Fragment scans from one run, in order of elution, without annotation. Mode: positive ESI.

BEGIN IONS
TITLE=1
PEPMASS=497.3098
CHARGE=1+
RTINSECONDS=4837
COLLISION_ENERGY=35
261.310 21
333.311 11
335.293 100
351.358 16
369.325 17
387.312 14
443.423 22
461.463 32
478.557 21
479.448 42
END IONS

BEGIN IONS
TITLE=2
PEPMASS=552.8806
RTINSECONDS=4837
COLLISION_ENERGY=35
275.013 16
317.140 18
390.384 20
404.479 16
405.296 100
477.218 17
495.281 16
518.324 18
534.292 72
535.361 54
END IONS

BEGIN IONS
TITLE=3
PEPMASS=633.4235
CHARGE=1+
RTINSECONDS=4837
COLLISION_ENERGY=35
601.536 100
615.456 5
END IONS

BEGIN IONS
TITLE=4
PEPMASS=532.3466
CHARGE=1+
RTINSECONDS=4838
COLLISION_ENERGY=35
264.256 11
353.322 33
368.369 16
415.985 14
420.084 15
431.236 15
475.487 13
497.216 100
513.695 23
514.557 70
END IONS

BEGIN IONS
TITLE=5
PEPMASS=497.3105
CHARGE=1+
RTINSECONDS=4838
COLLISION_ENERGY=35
185.168 9
261.246 17
333.367 11
335.359 100
351.267 17
369.207 20
443.366 28
461.422 34
478.812 15
479.471 50
END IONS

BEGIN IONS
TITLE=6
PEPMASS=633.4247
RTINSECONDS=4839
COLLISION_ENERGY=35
601.468 100
615.455 3
END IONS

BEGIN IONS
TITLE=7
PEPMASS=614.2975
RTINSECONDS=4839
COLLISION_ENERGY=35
395.385 21
401.155 22
441.448 27
515.896 26
540.762 20
577.363 23
587.831 26
595.500 100
596.334 82
597.225 30
END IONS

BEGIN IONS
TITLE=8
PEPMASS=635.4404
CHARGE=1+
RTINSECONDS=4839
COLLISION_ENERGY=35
409.321 5
585.485 19
586.525 8
603.400 7
617.436 100
618.449 40
END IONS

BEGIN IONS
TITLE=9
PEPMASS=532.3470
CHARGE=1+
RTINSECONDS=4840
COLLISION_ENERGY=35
290.158 12
328.991 11
353.325 55
360.861 14
417.318 12
476.441 14
496.842 14
497.464 100
514.478 86
515.446 29
END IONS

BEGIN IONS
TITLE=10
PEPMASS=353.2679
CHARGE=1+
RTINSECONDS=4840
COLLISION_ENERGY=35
149.144 4
159.178 4
163.134 6
173.124 7
187.188 3
261.262 100
263.322 5
279.297 9
317.394 7
335.240 65
END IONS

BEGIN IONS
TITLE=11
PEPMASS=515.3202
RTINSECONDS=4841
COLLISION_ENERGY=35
311.169 14
346.210 14
438.269 11
441.401 17
471.293 19
477.415 10
479.267 16
484.794 21
486.440 10
497.385 100
END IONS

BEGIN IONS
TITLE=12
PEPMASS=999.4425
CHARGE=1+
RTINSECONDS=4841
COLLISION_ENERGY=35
404.418 7
473.360 10
542.204 7
560.437 15
707.323 14
834.518 13
852.449 22
937.158 7
963.641 22
981.461 100
END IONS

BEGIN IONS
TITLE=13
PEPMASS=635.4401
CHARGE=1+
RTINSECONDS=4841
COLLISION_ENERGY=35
409.363 5
585.399 19
586.529 9
603.504 5
617.456 100
618.462 39
END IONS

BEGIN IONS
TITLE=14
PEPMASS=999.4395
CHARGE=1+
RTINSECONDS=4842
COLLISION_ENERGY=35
491.197 12
542.461 12
560.381 15
689.396 23
707.389 25
816.408 8
834.473 15
852.567 17
963.664 20
981.432 100
END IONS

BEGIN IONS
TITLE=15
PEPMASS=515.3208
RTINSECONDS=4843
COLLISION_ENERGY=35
197.086 14
327.273 21
441.317 19
451.261 14
455.929 16
457.107 13
479.363 17
487.173 14
497.374 100
498.418 23
END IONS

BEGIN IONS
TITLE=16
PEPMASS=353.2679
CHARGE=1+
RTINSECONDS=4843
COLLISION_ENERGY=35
163.081 4
177.115 4
187.086 4
243.210 38
261.286 100
263.308 6
279.266 9
311.964 4
317.297 7
335.269 58
END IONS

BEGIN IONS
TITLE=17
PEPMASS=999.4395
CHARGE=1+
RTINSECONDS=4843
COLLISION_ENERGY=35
404.314 15
473.312 10
560.232 16
689.438 15
707.306 18
834.395 17
852.441 23
963.466 16
981.441 100
982.532 28
END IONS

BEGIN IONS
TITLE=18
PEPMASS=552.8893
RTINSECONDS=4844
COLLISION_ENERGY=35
275.051 16
397.293 24
404.316 35
405.357 100
436.286 17
477.414 23
516.416 18
517.349 21
534.285 70
535.381 91
END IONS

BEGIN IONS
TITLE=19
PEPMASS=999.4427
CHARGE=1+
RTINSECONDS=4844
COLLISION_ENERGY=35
404.377 14
560.391 18
689.364 15
707.297 28
834.458 13
852.349 20
963.444 21
964.419 11
981.447 100
982.489 55
END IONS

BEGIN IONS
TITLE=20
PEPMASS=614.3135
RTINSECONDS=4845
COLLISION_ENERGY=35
337.116 16
425.297 16
553.134 21
557.538 18
568.102 20
577.634 24
593.562 24
595.421 100
596.473 35
597.285 24
END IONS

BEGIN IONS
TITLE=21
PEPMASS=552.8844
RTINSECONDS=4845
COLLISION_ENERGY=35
274.307 17
317.229 15
403.330 19
404.463 28
405.265 100
406.352 16
477.464 17
517.325 20
534.306 69
535.216 70
END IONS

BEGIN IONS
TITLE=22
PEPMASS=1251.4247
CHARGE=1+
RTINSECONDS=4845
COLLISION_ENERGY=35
736.421 82
862.348 75
920.508 86
1040.288 67
1119.061 38
1130.319 21
1190.543 100
1233.466 31
END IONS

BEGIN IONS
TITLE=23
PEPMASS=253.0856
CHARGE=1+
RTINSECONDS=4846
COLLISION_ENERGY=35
150.959 100
151.991 10
167.158 10
195.205 13
197.198 12
206.968 10
217.182 19
225.135 25
235.230 55
238.092 13
END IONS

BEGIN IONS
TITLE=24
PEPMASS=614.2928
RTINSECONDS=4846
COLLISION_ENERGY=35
396.398 29
466.038 23
540.303 27
554.163 49
555.528 26
577.537 43
595.478 100
596.545 58
598.393 26
605.463 24
END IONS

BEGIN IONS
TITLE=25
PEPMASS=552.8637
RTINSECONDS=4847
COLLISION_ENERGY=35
397.170 21
403.461 13
405.344 100
436.405 11
477.376 17
488.332 11
521.242 12
523.258 10
534.316 41
535.312 14
END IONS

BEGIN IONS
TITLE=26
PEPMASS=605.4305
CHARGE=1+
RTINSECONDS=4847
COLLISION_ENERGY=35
559.298 3
569.613 4
587.476 100
END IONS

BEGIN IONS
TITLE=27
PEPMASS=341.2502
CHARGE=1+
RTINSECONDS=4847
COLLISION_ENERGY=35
247.281 3
314.368 3
324.268 18
325.281 100
END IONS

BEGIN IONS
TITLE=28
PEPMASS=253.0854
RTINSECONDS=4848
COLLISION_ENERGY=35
128.956 12
151.024 100
193.013 9
197.097 14
209.239 8
211.082 11
217.112 13
225.224 19
235.208 61
238.180 14
END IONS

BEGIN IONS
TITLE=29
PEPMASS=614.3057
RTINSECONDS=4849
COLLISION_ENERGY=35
439.198 20
444.911 20
453.463 19
467.398 18
494.834 19
555.452 26
577.525 29
595.425 81
596.514 100
597.248 48
END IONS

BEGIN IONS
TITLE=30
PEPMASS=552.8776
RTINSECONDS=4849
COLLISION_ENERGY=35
263.292 10
403.310 12
404.370 14
405.313 100
423.432 16
493.379 12
506.423 18
509.461 14
534.486 41
535.409 40
END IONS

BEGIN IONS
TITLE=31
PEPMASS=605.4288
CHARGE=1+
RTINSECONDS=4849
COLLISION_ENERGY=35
569.269 7
587.515 100
END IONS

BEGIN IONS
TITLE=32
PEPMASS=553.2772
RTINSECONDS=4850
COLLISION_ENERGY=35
274.978 37
405.301 47
406.278 23
423.496 31
465.330 27
493.660 27
494.568 28
507.172 25
534.563 78
535.453 100
END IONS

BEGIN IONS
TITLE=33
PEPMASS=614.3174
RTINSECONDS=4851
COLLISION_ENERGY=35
396.443 20
467.224 17
539.375 26
553.260 18
571.036 21
581.591 30
584.675 18
586.482 28
595.447 100
596.319 55
END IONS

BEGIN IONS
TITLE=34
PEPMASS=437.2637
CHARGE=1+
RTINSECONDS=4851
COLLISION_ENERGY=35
209.095 5
239.125 4
308.165 6
387.315 3
388.385 3
391.330 8
405.344 100
418.316 12
419.298 17
420.342 4
END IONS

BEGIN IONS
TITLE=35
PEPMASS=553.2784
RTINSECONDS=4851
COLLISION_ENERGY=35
344.193 34
360.070 26
386.057 29
402.297 47
405.496 26
492.980 37
512.456 26
534.601 39
535.413 100
536.376 25
END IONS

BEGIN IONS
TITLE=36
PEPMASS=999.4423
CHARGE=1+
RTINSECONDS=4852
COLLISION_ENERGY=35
560.397 10
690.428 11
707.305 10
708.316 16
835.466 10
853.458 23
964.428 20
965.412 10
982.375 100
983.497 51
END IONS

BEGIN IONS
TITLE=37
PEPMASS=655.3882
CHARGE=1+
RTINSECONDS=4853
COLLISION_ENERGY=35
411.338 7
428.129 8
433.236 7
541.423 6
622.668 11
630.229 7
631.632 9
632.269 7
636.718 100
637.646 44
END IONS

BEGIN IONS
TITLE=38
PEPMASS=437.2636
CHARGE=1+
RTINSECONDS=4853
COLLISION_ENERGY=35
209.025 4
308.346 6
387.317 3
388.360 4
391.357 7
405.333 100
418.317 8
419.273 11
420.282 4
END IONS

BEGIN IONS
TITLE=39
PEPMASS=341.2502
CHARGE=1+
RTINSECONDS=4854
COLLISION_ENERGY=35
307.310 4
325.307 100
END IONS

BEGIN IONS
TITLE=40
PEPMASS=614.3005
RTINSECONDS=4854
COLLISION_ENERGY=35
367.223 35
395.681 27
396.444 65
444.877 23
458.920 37
494.786 35
577.591 45
595.597 100
596.536 66
605.334 23
END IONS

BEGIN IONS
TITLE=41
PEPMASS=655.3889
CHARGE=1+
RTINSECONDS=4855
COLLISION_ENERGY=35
411.269 7
425.522 10
435.483 7
474.432 8
574.028 8
596.988 9
622.501 8
627.531 8
636.524 100
637.494 52
END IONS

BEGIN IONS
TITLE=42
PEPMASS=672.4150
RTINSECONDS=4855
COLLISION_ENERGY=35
497.251 36
580.576 16
582.043 24
598.396 27
628.418 15
630.446 25
653.409 62
654.388 100
655.562 44
663.602 22
END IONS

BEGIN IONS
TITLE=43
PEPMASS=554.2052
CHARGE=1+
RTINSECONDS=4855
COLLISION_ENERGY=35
340.016 12
344.169 80
360.225 56
386.192 85
402.166 100
428.236 14
494.369 28
508.224 20
512.313 34
536.391 48
END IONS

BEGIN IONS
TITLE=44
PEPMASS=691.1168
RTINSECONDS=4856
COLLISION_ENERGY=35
312.276 25
549.531 61
616.821 39
618.279 48
622.939 25
646.025 24
647.521 34
654.643 24
672.432 100
673.532 97
END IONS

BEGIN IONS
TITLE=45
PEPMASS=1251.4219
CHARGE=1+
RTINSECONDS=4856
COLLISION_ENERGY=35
795.225 78
855.089 73
946.669 63
1005.849 58
1085.756 53
1089.252 50
1113.208 94
1130.960 59
1205.469 100
1232.726 65
END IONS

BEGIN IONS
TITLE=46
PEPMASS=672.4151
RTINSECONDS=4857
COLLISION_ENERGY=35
313.324 26
430.351 32
433.074 36
484.710 24
545.859 27
563.798 28
612.677 25
626.149 51
654.067 71
655.056 100
END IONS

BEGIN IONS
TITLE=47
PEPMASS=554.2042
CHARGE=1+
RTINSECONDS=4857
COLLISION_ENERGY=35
344.109 80
360.185 48
386.115 91
402.283 100
428.195 10
494.365 26
508.326 22
512.297 28
535.545 11
536.371 33
END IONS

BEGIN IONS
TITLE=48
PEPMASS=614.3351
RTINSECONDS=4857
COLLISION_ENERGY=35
357.278 42
396.466 75
493.424 30
554.278 37
568.401 33
570.491 44
578.192 26
595.386 100
596.228 80
604.785 43
END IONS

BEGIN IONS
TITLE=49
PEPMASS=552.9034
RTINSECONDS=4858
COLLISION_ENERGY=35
374.237 18
403.463 20
404.295 18
405.304 100
423.074 14
493.327 17
517.750 16
524.615 14
534.463 60
535.411 62
END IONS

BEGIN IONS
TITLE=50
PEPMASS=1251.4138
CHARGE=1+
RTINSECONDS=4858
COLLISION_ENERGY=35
574.497 18
762.347 23
850.087 30
904.464 21
957.294 32
1089.170 50
1131.949 100
1137.674 21
1233.910 62
1243.348 56
END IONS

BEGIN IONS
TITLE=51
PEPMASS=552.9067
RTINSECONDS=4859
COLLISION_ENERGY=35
366.230 31
403.239 27
405.407 93
406.370 23
423.307 25
479.222 25
489.358 36
492.563 32
534.289 100
535.477 97
END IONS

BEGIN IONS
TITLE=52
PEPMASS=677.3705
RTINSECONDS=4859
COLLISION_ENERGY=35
515.442 100
516.488 9
END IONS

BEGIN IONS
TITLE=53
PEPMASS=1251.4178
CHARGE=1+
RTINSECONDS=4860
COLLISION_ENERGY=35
640.917 45
805.426 33
809.425 34
830.226 91
978.063 22
1043.320 24
1053.978 24
1070.228 54
1205.839 100
1234.839 21
END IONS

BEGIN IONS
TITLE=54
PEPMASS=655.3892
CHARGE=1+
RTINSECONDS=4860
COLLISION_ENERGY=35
406.943 15
423.049 14
540.725 31
586.573 15
609.966 20
620.308 20
623.851 16
637.415 79
638.605 100
639.593 49
END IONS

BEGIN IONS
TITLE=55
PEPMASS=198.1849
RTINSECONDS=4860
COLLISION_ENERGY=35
68.928 49
81.028 51
82.974 100
92.976 54
95.040 52
97.024 98
100.120 36
107.002 57
111.059 33
121.033 72
END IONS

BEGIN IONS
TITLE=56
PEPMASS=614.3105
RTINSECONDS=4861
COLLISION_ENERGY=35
381.111 15
395.780 24
549.432 17
553.510 24
555.389 26
568.132 38
595.548 100
596.508 48
597.490 22
605.062 25
END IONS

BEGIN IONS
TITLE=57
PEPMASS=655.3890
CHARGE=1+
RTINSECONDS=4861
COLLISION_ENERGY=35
413.237 11
414.229 14
523.666 12
575.325 31
596.563 17
598.001 18
637.738 100
638.814 99
644.322 17
646.455 17
END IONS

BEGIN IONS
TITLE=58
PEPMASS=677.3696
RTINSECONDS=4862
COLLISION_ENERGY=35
515.434 100
516.526 5
END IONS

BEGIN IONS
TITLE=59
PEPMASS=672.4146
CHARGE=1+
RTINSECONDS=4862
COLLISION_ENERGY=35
293.300 29
415.188 38
559.446 30
586.072 41
592.426 28
613.458 60
627.237 31
646.144 29
654.661 59
655.468 100
END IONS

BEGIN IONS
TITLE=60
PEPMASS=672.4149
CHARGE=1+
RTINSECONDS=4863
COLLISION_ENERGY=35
439.381 26
521.343 27
587.507 26
615.460 30
627.617 40
629.470 89
630.489 28
652.925 26
654.435 63
655.314 100
END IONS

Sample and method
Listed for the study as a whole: Petroselinum crispum, blank sample
Instrument: LTQ-FT (Thermo Fisher Scientific)
Run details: organism: Petroselinum crispum; cultivar: Paramount; treatment: cultivation shelf grown; tissue: root
Title: LC-MS analysis of parsley
